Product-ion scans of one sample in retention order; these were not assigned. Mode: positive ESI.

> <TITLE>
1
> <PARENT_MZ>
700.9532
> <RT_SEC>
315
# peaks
124.084 = 22
131.076 = 25
133.091 = 100
144.082 = 30
155.102 = 41
175.105 = 22
177.118 = 87
187.152 = 23
240.103 = 24
260.109 = 28

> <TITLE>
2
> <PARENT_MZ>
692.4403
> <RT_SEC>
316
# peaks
120.083 = 55
129.106 = 55
133.089 = 100
136.079 = 79
172.120 = 43
177.117 = 40
212.110 = 49
217.145 = 64
226.127 = 37
227.107 = 38

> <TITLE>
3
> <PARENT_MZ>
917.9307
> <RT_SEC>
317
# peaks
129.107 = 42
136.081 = 21
166.092 = 11
172.122 = 36
212.111 = 13
217.145 = 100
218.147 = 12
245.141 = 20
297.203 = 12
325.199 = 11

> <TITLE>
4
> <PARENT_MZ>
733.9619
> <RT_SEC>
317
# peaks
120.085 = 67
129.107 = 99
133.091 = 90
136.081 = 89
144.082 = 37
166.093 = 85
172.121 = 62
177.117 = 73
212.110 = 38
217.145 = 100

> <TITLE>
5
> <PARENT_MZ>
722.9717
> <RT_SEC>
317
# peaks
102.072 = 10
124.085 = 23
131.076 = 11
133.091 = 100
144.081 = 23
155.105 = 20
166.096 = 21
175.104 = 11
177.118 = 87
221.146 = 25

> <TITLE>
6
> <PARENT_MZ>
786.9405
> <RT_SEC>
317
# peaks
120.085 = 29
129.107 = 67
136.081 = 60
166.092 = 32
172.121 = 44
212.111 = 24
217.145 = 100
223.115 = 22
227.111 = 19
245.141 = 21

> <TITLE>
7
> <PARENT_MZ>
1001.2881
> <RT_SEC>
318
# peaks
129.107 = 29
136.081 = 12
172.121 = 27
212.111 = 13
217.145 = 100
218.148 = 12
227.111 = 9
245.141 = 23
297.202 = 10
740.419 = 9

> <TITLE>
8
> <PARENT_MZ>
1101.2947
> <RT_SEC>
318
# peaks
129.105 = 34
136.078 = 13
172.119 = 29
212.107 = 14
217.141 = 100
218.145 = 13
230.118 = 13
245.136 = 25
297.198 = 15
612.308 = 11

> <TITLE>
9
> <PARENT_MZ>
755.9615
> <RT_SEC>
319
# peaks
133.088 = 100
144.079 = 56
155.101 = 12
166.093 = 52
177.115 = 81
188.107 = 31
210.119 = 20
221.142 = 32
232.133 = 17
265.169 = 10

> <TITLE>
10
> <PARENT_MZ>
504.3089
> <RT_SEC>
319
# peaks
102.069 = 24
124.083 = 22
133.088 = 100
144.079 = 48
166.092 = 32
174.076 = 13
177.115 = 77
188.106 = 14
196.089 = 16
221.143 = 17

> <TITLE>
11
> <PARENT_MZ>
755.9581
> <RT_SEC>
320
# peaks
124.083 = 12
133.087 = 100
134.091 = 12
144.078 = 50
166.091 = 34
177.114 = 58
188.105 = 19
210.120 = 11
221.140 = 17
232.130 = 10

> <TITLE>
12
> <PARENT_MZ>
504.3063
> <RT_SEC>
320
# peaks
102.068 = 33
124.083 = 25
133.087 = 100
144.078 = 29
146.097 = 16
152.061 = 14
166.091 = 17
177.115 = 61
196.086 = 13
221.141 = 20

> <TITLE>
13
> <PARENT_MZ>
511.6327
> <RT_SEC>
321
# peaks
102.069 = 38
124.083 = 30
131.071 = 13
133.087 = 100
144.078 = 30
146.096 = 44
155.100 = 20
166.092 = 13
177.114 = 82
221.141 = 16

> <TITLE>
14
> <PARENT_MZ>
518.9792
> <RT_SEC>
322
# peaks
102.068 = 23
124.081 = 22
133.087 = 100
144.078 = 49
152.062 = 14
166.091 = 20
174.073 = 13
177.113 = 94
188.103 = 16
221.139 = 22

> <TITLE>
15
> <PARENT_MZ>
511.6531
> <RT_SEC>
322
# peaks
102.068 = 43
124.081 = 28
133.087 = 100
144.076 = 16
146.095 = 17
168.108 = 13
177.113 = 58
221.140 = 10
437.239 = 10
481.263 = 12

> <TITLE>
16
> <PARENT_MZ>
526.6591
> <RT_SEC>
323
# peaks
102.068 = 30
124.081 = 24
133.086 = 100
144.077 = 18
146.094 = 17
155.100 = 10
166.090 = 7
177.114 = 47
221.139 = 14
393.210 = 10

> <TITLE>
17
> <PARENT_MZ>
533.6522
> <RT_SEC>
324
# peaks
102.068 = 23
124.082 = 18
133.087 = 100
144.077 = 44
146.094 = 14
155.100 = 14
166.090 = 25
177.113 = 73
188.104 = 12
221.139 = 20

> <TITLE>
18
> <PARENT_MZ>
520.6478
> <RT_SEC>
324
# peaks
102.068 = 59
111.073 = 9
115.076 = 6
117.090 = 6
124.081 = 38
133.087 = 100
134.090 = 7
146.094 = 22
155.099 = 16
177.112 = 42

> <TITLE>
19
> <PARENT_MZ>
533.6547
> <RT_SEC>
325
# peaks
102.068 = 23
124.082 = 23
133.086 = 100
144.078 = 25
146.094 = 10
155.099 = 14
166.091 = 16
177.113 = 55
188.104 = 15
221.140 = 14

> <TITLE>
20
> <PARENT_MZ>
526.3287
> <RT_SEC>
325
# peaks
102.067 = 32
124.081 = 21
133.087 = 100
144.078 = 14
146.095 = 13
155.101 = 14
166.090 = 9
177.113 = 42
221.139 = 13
393.215 = 11

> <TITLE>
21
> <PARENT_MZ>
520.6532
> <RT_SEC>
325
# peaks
102.068 = 66
113.064 = 11
123.853 = 12
124.082 = 36
133.088 = 100
146.094 = 33
147.040 = 12
155.101 = 17
177.113 = 55
325.988 = 12

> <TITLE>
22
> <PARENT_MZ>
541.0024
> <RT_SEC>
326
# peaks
102.068 = 44
124.081 = 31
133.086 = 100
144.077 = 19
146.094 = 23
155.099 = 17
166.089 = 14
177.112 = 60
221.138 = 13
437.238 = 11

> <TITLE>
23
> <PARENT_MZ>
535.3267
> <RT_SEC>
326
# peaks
102.068 = 63
111.072 = 7
124.080 = 38
131.070 = 7
133.086 = 100
134.088 = 10
146.095 = 20
155.099 = 13
177.113 = 43
178.118 = 6

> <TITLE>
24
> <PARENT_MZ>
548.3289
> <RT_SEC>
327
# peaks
102.068 = 35
124.081 = 17
133.086 = 100
134.090 = 9
144.077 = 32
146.094 = 15
155.099 = 15
166.091 = 19
177.113 = 70
221.139 = 15

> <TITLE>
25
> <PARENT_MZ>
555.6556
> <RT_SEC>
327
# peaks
102.068 = 30
124.081 = 34
133.086 = 100
144.077 = 67
146.094 = 16
155.100 = 20
166.090 = 38
177.112 = 82
188.103 = 18
221.139 = 20

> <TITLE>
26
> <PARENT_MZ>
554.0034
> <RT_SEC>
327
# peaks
102.068 = 36
124.081 = 26
131.069 = 8
133.086 = 100
144.077 = 18
146.093 = 19
155.099 = 21
166.091 = 10
177.112 = 63
221.140 = 12

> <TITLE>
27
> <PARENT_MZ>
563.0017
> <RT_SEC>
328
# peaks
102.067 = 27
124.080 = 23
133.085 = 100
144.076 = 56
146.093 = 12
155.098 = 14
166.089 = 33
177.112 = 81
188.103 = 16
221.138 = 22

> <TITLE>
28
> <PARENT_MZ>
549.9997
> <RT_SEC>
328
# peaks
102.067 = 43
111.072 = 7
124.080 = 36
131.070 = 6
133.086 = 100
146.093 = 14
155.099 = 17
177.112 = 47
178.114 = 5
221.138 = 6

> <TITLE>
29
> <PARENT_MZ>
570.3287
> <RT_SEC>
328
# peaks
102.067 = 15
124.080 = 16
133.086 = 100
144.077 = 75
146.092 = 11
166.089 = 58
177.112 = 82
188.103 = 30
210.115 = 16
221.139 = 31

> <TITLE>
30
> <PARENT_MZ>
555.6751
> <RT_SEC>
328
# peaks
102.067 = 30
124.080 = 19
133.085 = 100
144.076 = 18
146.093 = 25
155.098 = 15
166.090 = 10
177.112 = 59
221.138 = 14
349.182 = 9

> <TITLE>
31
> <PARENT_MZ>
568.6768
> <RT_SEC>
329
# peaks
102.066 = 21
124.081 = 24
133.086 = 100
144.077 = 46
155.099 = 17
166.090 = 42
177.111 = 83
188.102 = 23
210.115 = 13
221.138 = 21

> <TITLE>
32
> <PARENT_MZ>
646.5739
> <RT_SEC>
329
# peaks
110.071 = 44
120.080 = 51
129.102 = 26
136.075 = 100
147.112 = 27
209.103 = 25
248.160 = 37
365.192 = 29
446.260 = 49
622.292 = 38

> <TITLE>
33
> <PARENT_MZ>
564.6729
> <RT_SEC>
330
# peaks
102.067 = 49
111.072 = 8
124.080 = 39
133.086 = 100
134.089 = 7
146.093 = 20
155.099 = 20
177.111 = 50
178.115 = 6
221.139 = 6

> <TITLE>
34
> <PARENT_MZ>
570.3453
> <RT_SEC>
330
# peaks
102.067 = 46
124.080 = 34
133.086 = 100
144.077 = 25
146.093 = 29
155.098 = 17
166.089 = 9
168.106 = 10
177.112 = 76
221.139 = 16

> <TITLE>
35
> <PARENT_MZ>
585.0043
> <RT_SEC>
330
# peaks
133.085 = 100
138.031 = 11
144.076 = 90
166.090 = 46
175.094 = 13
177.112 = 88
188.103 = 35
210.114 = 24
221.138 = 28
232.129 = 14

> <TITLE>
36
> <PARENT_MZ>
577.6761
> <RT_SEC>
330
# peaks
102.067 = 31
124.079 = 23
133.085 = 100
144.076 = 53
146.094 = 17
166.090 = 41
177.112 = 79
178.114 = 11
188.102 = 18
221.139 = 23

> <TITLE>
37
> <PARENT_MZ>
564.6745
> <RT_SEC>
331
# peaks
102.068 = 90
111.073 = 8
124.080 = 39
131.071 = 10
133.086 = 100
134.092 = 9
146.093 = 25
155.099 = 31
177.111 = 63
178.115 = 9

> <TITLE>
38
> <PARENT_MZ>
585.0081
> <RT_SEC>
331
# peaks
102.067 = 29
124.080 = 32
133.085 = 100
144.076 = 29
146.093 = 26
155.098 = 18
166.089 = 19
177.112 = 65
188.102 = 13
221.137 = 26

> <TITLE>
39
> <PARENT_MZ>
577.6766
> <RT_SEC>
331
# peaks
102.067 = 53
111.072 = 8
124.080 = 31
133.086 = 100
134.089 = 8
144.076 = 8
146.093 = 29
155.099 = 19
177.111 = 43
221.138 = 12

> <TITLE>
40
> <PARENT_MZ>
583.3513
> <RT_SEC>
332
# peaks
102.067 = 34
124.080 = 28
131.070 = 7
133.085 = 100
144.077 = 17
146.093 = 24
155.099 = 14
166.090 = 9
177.112 = 48
221.139 = 15

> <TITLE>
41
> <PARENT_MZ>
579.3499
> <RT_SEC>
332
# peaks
102.067 = 37
111.072 = 7
117.091 = 6
124.080 = 27
133.086 = 100
134.090 = 10
146.094 = 11
155.098 = 19
177.112 = 41
221.135 = 6

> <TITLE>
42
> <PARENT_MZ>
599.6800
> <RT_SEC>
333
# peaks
102.068 = 24
124.081 = 21
133.086 = 100
144.077 = 50
146.094 = 17
155.099 = 15
166.090 = 35
177.111 = 58
188.102 = 19
221.137 = 22

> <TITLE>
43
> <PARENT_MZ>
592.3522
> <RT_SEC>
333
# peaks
102.067 = 41
111.073 = 9
124.080 = 34
133.086 = 100
144.076 = 13
146.094 = 15
155.099 = 19
166.088 = 10
177.112 = 63
221.137 = 9

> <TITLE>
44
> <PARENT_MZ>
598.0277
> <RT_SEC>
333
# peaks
102.068 = 37
124.080 = 22
133.086 = 100
144.076 = 23
146.094 = 23
155.097 = 23
166.088 = 11
175.096 = 10
177.112 = 63
221.138 = 11

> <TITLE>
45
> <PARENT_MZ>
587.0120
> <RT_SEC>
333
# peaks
102.068 = 41
113.058 = 27
124.080 = 50
133.086 = 100
144.076 = 35
146.095 = 22
155.098 = 41
166.089 = 25
177.112 = 68
558.013 = 35

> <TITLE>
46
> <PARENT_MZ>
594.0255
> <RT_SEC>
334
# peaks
102.067 = 51
111.072 = 6
124.080 = 36
131.070 = 8
133.085 = 100
134.087 = 8
146.093 = 22
155.098 = 16
175.096 = 10
177.112 = 49

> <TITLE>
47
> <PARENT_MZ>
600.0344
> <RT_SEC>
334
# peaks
102.067 = 35
124.080 = 27
133.085 = 100
144.076 = 27
146.092 = 30
155.099 = 12
166.090 = 19
177.112 = 54
199.124 = 11
221.138 = 14

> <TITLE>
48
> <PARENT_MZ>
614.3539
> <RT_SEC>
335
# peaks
102.067 = 24
124.080 = 18
133.085 = 100
144.076 = 54
146.093 = 20
155.099 = 13
166.090 = 35
177.111 = 61
188.103 = 20
221.138 = 19

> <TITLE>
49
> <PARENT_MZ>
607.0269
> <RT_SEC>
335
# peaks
102.067 = 45
124.080 = 36
133.085 = 100
144.076 = 10
146.093 = 22
155.099 = 21
168.107 = 11
175.095 = 8
177.111 = 54
221.137 = 13

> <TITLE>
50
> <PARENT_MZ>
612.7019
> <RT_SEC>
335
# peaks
102.066 = 47
124.080 = 54
133.085 = 100
144.076 = 17
146.094 = 28
155.098 = 19
166.088 = 19
177.111 = 77
190.117 = 11
221.135 = 22

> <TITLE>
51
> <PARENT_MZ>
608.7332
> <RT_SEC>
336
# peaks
102.073 = 50
111.079 = 7
117.097 = 9
124.086 = 33
131.077 = 7
133.092 = 100
134.096 = 11
146.100 = 19
155.106 = 16
177.121 = 54

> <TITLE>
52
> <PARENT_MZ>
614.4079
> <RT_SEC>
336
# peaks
102.073 = 38
124.086 = 34
133.093 = 100
144.084 = 37
146.100 = 22
155.107 = 15
166.098 = 24
177.121 = 86
221.150 = 20
393.226 = 10

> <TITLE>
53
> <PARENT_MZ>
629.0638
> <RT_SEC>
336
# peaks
102.071 = 22
124.087 = 22
133.092 = 100
144.084 = 65
155.106 = 17
166.099 = 48
177.120 = 99
188.112 = 34
210.127 = 21
221.148 = 20

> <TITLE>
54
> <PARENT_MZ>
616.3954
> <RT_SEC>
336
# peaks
102.074 = 17
124.086 = 24
131.076 = 9
133.093 = 100
144.083 = 18
146.100 = 20
155.106 = 13
166.098 = 9
177.121 = 50
221.150 = 12

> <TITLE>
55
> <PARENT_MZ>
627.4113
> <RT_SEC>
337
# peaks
102.073 = 34
124.087 = 25
133.092 = 100
144.083 = 36
146.102 = 16
155.106 = 27
166.097 = 25
177.121 = 76
221.150 = 21
624.063 = 21

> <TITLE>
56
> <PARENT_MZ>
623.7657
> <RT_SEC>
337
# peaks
102.076 = 3
133.097 = 4
331.982 = 2
394.005 = 4
456.025 = 3
476.035 = 3
478.030 = 5
540.053 = 11
558.064 = 5
622.084 = 100

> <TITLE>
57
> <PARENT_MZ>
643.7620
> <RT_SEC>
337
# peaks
102.077 = 23
133.098 = 100
144.089 = 57
166.103 = 54
177.127 = 68
178.132 = 15
188.119 = 38
210.134 = 19
221.158 = 19
232.149 = 18

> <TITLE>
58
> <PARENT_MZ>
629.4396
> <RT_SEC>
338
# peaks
102.077 = 36
111.082 = 11
124.091 = 39
133.097 = 100
144.089 = 30
146.107 = 18
155.113 = 14
166.104 = 17
177.127 = 77
199.141 = 10

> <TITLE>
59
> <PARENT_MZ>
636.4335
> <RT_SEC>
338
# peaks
102.076 = 43
124.091 = 28
133.097 = 100
144.089 = 58
146.105 = 17
155.111 = 26
166.104 = 33
177.127 = 43
188.121 = 19
221.159 = 19

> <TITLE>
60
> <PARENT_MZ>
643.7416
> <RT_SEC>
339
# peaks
102.070 = 39
124.083 = 40
133.090 = 100
144.081 = 25
146.097 = 48
166.093 = 22
168.110 = 15
177.117 = 72
178.118 = 14
188.107 = 17

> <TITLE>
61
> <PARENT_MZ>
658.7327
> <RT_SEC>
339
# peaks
133.089 = 100
144.081 = 69
146.098 = 11
166.094 = 54
177.117 = 55
188.108 = 38
199.131 = 15
210.121 = 23
221.145 = 34
232.135 = 11

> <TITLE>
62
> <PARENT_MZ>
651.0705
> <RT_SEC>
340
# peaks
102.070 = 46
124.082 = 22
133.089 = 100
144.080 = 27
146.096 = 18
155.101 = 25
166.093 = 27
177.115 = 76
210.121 = 17
221.145 = 26

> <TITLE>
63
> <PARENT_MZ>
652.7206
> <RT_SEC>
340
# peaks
102.067 = 40
124.080 = 33
131.069 = 17
133.085 = 100
146.091 = 32
155.098 = 24
166.089 = 10
175.095 = 11
177.110 = 53
199.123 = 12

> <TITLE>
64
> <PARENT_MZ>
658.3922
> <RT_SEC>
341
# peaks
102.066 = 26
124.080 = 20
133.084 = 100
144.075 = 33
146.092 = 26
155.097 = 19
166.087 = 23
168.104 = 17
177.110 = 54
221.134 = 18

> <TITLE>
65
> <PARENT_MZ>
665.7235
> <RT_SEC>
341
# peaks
133.086 = 61
144.075 = 39
146.093 = 18
155.096 = 23
166.088 = 50
177.109 = 50
210.114 = 27
221.136 = 32
622.021 = 100
623.023 = 26

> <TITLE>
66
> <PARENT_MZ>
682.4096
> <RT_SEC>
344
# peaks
102.066 = 43
124.080 = 26
133.085 = 100
146.092 = 27
155.098 = 19
166.088 = 15
168.109 = 11
177.110 = 68
221.136 = 12
622.025 = 12

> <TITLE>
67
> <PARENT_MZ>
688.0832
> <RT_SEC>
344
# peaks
102.067 = 47
110.071 = 24
129.103 = 47
133.085 = 100
146.094 = 24
155.100 = 38
177.112 = 54
188.100 = 27
540.003 = 35
602.025 = 27

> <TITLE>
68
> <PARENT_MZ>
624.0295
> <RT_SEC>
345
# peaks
331.954 = 3
393.969 = 4
413.976 = 3
415.972 = 3
455.987 = 3
475.992 = 4
477.988 = 7
540.005 = 15
558.014 = 5
622.029 = 100

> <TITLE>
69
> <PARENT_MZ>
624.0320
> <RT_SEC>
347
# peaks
393.970 = 3
415.970 = 2
455.986 = 2
475.992 = 3
477.988 = 6
540.005 = 14
558.016 = 4
622.029 = 100
624.033 = 2

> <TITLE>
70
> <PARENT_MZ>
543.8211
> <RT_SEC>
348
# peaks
102.067 = 81
124.083 = 22
133.085 = 100
146.091 = 34
177.110 = 27
178.115 = 19
192.102 = 16
204.069 = 16
221.137 = 20
437.233 = 22

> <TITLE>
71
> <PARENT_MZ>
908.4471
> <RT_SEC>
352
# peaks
143.081 = 32
173.091 = 68
183.076 = 51
201.086 = 100
284.121 = 28
302.136 = 28
328.146 = 29
330.128 = 36
413.165 = 55
484.201 = 66

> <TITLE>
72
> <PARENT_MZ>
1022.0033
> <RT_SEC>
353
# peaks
173.091 = 25
183.077 = 47
201.087 = 100
284.124 = 36
302.135 = 24
330.128 = 89
413.164 = 63
431.175 = 47
484.202 = 100
502.211 = 32

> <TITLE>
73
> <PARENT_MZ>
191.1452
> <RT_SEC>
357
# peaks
91.055 = 66
119.048 = 100
125.963 = 9
129.047 = 15
131.096 = 12
133.120 = 13
135.047 = 11
149.965 = 11
158.098 = 16
167.005 = 14

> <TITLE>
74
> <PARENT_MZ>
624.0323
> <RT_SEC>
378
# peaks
393.969 = 3
455.986 = 3
475.991 = 3
477.988 = 5
540.005 = 11
558.015 = 3
622.029 = 100
624.032 = 3

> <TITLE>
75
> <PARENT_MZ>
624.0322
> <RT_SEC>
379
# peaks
331.952 = 2
393.970 = 4
413.975 = 3
455.986 = 3
475.992 = 4
477.989 = 5
540.005 = 12
558.015 = 4
622.029 = 100
624.032 = 3

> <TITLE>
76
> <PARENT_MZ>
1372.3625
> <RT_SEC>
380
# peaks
110.071 = 42
120.080 = 40
153.102 = 22
201.104 = 70
229.101 = 100
341.144 = 22
376.169 = 76
377.171 = 29
489.250 = 42
588.318 = 30

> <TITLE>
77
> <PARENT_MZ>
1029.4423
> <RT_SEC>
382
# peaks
110.071 = 26
120.080 = 100
159.091 = 25
201.105 = 42
217.081 = 28
229.099 = 42
270.107 = 25
272.104 = 35
376.167 = 52
489.253 = 30

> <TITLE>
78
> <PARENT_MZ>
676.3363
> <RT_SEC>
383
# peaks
104.053 = 51
129.102 = 35
188.070 = 81
205.097 = 44
217.081 = 32
245.094 = 100
344.161 = 46
364.149 = 39
532.288 = 29
542.223 = 27

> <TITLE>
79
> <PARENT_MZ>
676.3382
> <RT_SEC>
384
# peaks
104.053 = 70
120.082 = 26
129.102 = 59
188.071 = 57
205.097 = 25
217.083 = 33
245.095 = 100
344.163 = 44
364.148 = 32
542.225 = 23

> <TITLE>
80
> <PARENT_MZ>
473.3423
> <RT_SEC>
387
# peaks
125.858 = 13
136.058 = 19
137.066 = 12
164.049 = 11
242.000 = 12
272.156 = 14
279.042 = 14
320.202 = 11
337.213 = 13
473.343 = 100

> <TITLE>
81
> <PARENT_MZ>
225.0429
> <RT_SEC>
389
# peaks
151.022 = 19
185.923 = 14
191.001 = 54
191.999 = 17
192.998 = 18
207.032 = 75
208.031 = 28
209.011 = 100
211.009 = 20
225.042 = 88

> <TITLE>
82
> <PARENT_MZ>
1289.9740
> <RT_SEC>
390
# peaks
120.080 = 56
129.102 = 100
187.108 = 37
228.170 = 46
233.164 = 40
243.133 = 40
244.092 = 38
261.159 = 37
356.228 = 48
357.176 = 34

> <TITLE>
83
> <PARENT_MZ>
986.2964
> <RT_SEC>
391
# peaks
110.071 = 26
120.080 = 84
129.102 = 100
159.091 = 44
187.113 = 27
195.075 = 28
226.117 = 66
244.092 = 47
263.146 = 27
357.167 = 27

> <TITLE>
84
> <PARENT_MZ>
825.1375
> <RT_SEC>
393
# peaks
120.080 = 76
121.085 = 21
129.102 = 100
136.076 = 37
159.087 = 26
187.108 = 44
215.102 = 39
215.136 = 21
231.061 = 22
231.170 = 21

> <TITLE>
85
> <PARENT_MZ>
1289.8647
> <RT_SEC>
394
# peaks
120.080 = 45
129.102 = 100
187.108 = 28
215.103 = 26
228.172 = 30
233.164 = 30
243.132 = 33
244.090 = 41
356.229 = 24
390.200 = 27

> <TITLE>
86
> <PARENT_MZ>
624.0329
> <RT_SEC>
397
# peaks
393.970 = 3
455.986 = 3
475.994 = 3
477.988 = 5
540.005 = 13
558.015 = 4
622.029 = 100
624.034 = 2

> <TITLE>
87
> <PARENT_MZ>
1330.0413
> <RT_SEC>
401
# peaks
120.080 = 100
129.102 = 55
132.101 = 38
136.077 = 86
240.099 = 44
284.125 = 90
347.174 = 33
452.225 = 37
684.866 = 39
950.195 = 32

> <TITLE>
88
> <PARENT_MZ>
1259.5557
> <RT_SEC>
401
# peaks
110.073 = 33
120.080 = 50
129.102 = 61
132.101 = 41
136.075 = 53
189.124 = 34
216.097 = 28
284.123 = 100
684.610 = 30
685.126 = 30

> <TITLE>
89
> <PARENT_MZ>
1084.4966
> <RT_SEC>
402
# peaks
120.080 = 100
129.102 = 75
187.142 = 24
216.097 = 53
259.105 = 31
716.445 = 31
716.943 = 26
823.509 = 36
889.029 = 28
1047.098 = 29

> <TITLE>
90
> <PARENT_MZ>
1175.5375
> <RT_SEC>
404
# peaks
110.071 = 55
120.081 = 95
129.102 = 100
136.077 = 61
186.125 = 52
242.152 = 57
823.508 = 57
889.536 = 67
996.562 = 55
1047.609 = 53

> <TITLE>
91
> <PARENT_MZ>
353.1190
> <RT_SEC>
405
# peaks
112.001 = 6
130.011 = 13
149.025 = 19
167.999 = 17
177.005 = 21
186.010 = 39
195.015 = 100
204.021 = 40
209.031 = 10
223.046 = 15

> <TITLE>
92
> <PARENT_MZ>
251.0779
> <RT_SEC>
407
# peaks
102.995 = 10
121.006 = 16
130.013 = 13
149.025 = 100
150.029 = 8
158.004 = 9
166.980 = 11
167.996 = 11
177.003 = 10
195.014 = 21

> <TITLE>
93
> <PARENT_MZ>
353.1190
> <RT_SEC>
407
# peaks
130.012 = 15
139.016 = 9
149.025 = 28
167.998 = 11
177.004 = 22
186.010 = 28
195.015 = 100
204.021 = 41
209.030 = 9
223.046 = 17

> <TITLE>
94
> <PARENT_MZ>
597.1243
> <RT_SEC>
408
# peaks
149.021 = 10
233.013 = 13
251.022 = 19
269.032 = 11
281.049 = 41
287.040 = 15
299.061 = 100
300.066 = 15
317.067 = 40
393.044 = 23

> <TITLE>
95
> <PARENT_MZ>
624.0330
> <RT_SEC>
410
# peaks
393.970 = 3
413.976 = 2
415.971 = 3
455.987 = 2
475.992 = 3
477.989 = 4
540.005 = 13
558.016 = 4
622.029 = 100
624.032 = 2

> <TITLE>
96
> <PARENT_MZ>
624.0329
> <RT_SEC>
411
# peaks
393.969 = 3
413.975 = 2
415.972 = 2
455.985 = 3
475.994 = 3
477.989 = 5
540.006 = 13
558.016 = 4
622.029 = 100
624.032 = 3

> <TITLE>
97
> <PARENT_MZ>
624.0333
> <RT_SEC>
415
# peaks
393.970 = 3
413.976 = 2
415.971 = 2
455.988 = 3
475.993 = 3
477.989 = 4
540.005 = 12
558.015 = 4
622.029 = 100
624.031 = 2

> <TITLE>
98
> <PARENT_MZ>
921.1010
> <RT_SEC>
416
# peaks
120.082 = 25
129.102 = 27
130.048 = 48
136.076 = 53
147.077 = 100
159.092 = 66
245.095 = 59
246.144 = 53
258.112 = 23
344.163 = 41

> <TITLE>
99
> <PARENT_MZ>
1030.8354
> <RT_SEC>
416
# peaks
120.082 = 46
129.101 = 31
147.112 = 32
159.090 = 100
244.091 = 33
245.094 = 64
344.163 = 53
347.227 = 60
475.287 = 45
574.352 = 44

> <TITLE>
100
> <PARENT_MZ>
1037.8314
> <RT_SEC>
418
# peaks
104.052 = 46
120.081 = 69
136.078 = 36
159.092 = 36
168.063 = 36
183.115 = 28
245.095 = 100
316.169 = 35
344.165 = 70
1037.832 = 46

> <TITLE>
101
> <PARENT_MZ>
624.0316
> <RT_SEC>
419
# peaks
393.969 = 3
413.975 = 2
455.987 = 3
475.994 = 3
477.989 = 5
540.005 = 12
558.014 = 4
622.029 = 100
624.031 = 2

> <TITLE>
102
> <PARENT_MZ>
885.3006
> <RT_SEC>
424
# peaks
120.080 = 83
129.102 = 100
130.064 = 21
136.075 = 51
159.090 = 65
171.149 = 20
197.128 = 24
201.121 = 18
213.086 = 23
227.102 = 20

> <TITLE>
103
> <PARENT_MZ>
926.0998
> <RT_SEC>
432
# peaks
110.072 = 20
120.079 = 39
129.101 = 54
136.075 = 100
147.076 = 36
159.090 = 63
187.107 = 20
233.162 = 21
245.097 = 21
254.155 = 28

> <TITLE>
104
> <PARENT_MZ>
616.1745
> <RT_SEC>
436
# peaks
359.261 = 3
393.971 = 4
498.151 = 7
555.162 = 8
556.159 = 3
557.162 = 37
558.022 = 3
558.166 = 13
614.181 = 8
616.174 = 100

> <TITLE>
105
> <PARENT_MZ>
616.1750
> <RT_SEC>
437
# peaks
498.151 = 3
499.152 = 2
543.155 = 3
555.166 = 3
556.168 = 2
557.162 = 41
558.165 = 17
559.166 = 4
614.181 = 7
616.175 = 100

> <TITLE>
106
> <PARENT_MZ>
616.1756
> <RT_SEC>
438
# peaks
498.146 = 5
499.155 = 1
543.149 = 2
555.169 = 4
556.170 = 3
557.162 = 50
558.164 = 16
559.165 = 4
614.178 = 6
616.176 = 100

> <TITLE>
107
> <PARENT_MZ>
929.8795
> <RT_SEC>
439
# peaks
110.071 = 35
120.081 = 54
129.101 = 67
130.064 = 46
136.076 = 100
159.093 = 60
183.149 = 47
211.144 = 37
256.126 = 44
341.216 = 36

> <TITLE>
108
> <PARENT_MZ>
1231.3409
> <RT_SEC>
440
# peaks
129.101 = 21
157.135 = 21
571.180 = 55
613.174 = 20
615.167 = 100
616.177 = 39
617.183 = 20
1213.846 = 19
1228.064 = 20
1231.343 = 35

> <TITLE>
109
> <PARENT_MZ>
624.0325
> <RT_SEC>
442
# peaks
393.970 = 3
455.987 = 3
475.992 = 4
477.988 = 5
540.006 = 12
558.015 = 4
622.029 = 100
624.033 = 3

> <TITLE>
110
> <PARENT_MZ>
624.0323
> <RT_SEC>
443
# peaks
393.971 = 3
413.976 = 2
455.987 = 3
475.993 = 3
477.988 = 5
540.005 = 13
558.015 = 4
622.029 = 100
624.031 = 3

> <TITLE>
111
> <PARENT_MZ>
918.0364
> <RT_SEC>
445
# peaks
120.080 = 92
129.102 = 74
136.075 = 100
183.150 = 44
204.133 = 35
242.148 = 32
244.093 = 57
315.128 = 53
326.170 = 38
794.403 = 49

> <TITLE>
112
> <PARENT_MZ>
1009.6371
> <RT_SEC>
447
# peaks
120.080 = 81
129.102 = 34
136.075 = 100
183.148 = 54
204.135 = 43
244.092 = 48
314.118 = 42
315.129 = 43
326.170 = 57
794.402 = 39

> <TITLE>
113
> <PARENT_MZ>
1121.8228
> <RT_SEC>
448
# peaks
120.081 = 66
136.075 = 56
183.148 = 74
204.134 = 59
314.117 = 65
315.128 = 76
326.169 = 100
454.226 = 52
794.405 = 64
907.487 = 55

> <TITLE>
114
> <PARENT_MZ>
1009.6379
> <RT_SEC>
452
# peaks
120.080 = 100
129.102 = 45
136.075 = 30
171.111 = 30
183.149 = 33
204.133 = 39
315.128 = 41
326.170 = 49
454.226 = 34
525.268 = 38

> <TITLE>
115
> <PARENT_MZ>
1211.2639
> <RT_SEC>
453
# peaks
120.080 = 47
284.069 = 36
302.079 = 100
320.090 = 70
415.163 = 84
433.174 = 66
484.251 = 95
562.214 = 44
644.280 = 64
772.340 = 30

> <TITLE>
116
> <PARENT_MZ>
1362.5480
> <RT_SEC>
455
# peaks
284.071 = 25
302.081 = 65
320.091 = 46
415.164 = 59
433.175 = 48
484.251 = 100
485.254 = 24
562.216 = 41
644.280 = 40
772.339 = 23

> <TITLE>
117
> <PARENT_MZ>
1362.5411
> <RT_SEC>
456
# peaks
272.172 = 29
302.079 = 79
320.091 = 43
415.164 = 72
433.173 = 54
484.250 = 100
485.252 = 24
562.214 = 33
644.279 = 39
772.339 = 25

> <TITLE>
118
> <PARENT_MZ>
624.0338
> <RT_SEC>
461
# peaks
393.969 = 4
413.977 = 3
415.970 = 2
455.986 = 3
475.992 = 4
477.989 = 5
540.005 = 11
558.015 = 4
622.029 = 100
624.031 = 2

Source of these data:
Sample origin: Homo sapiens
MS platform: maXis
Method: aqueous extract, maXis
Material: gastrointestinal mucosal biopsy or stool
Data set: Human dataset
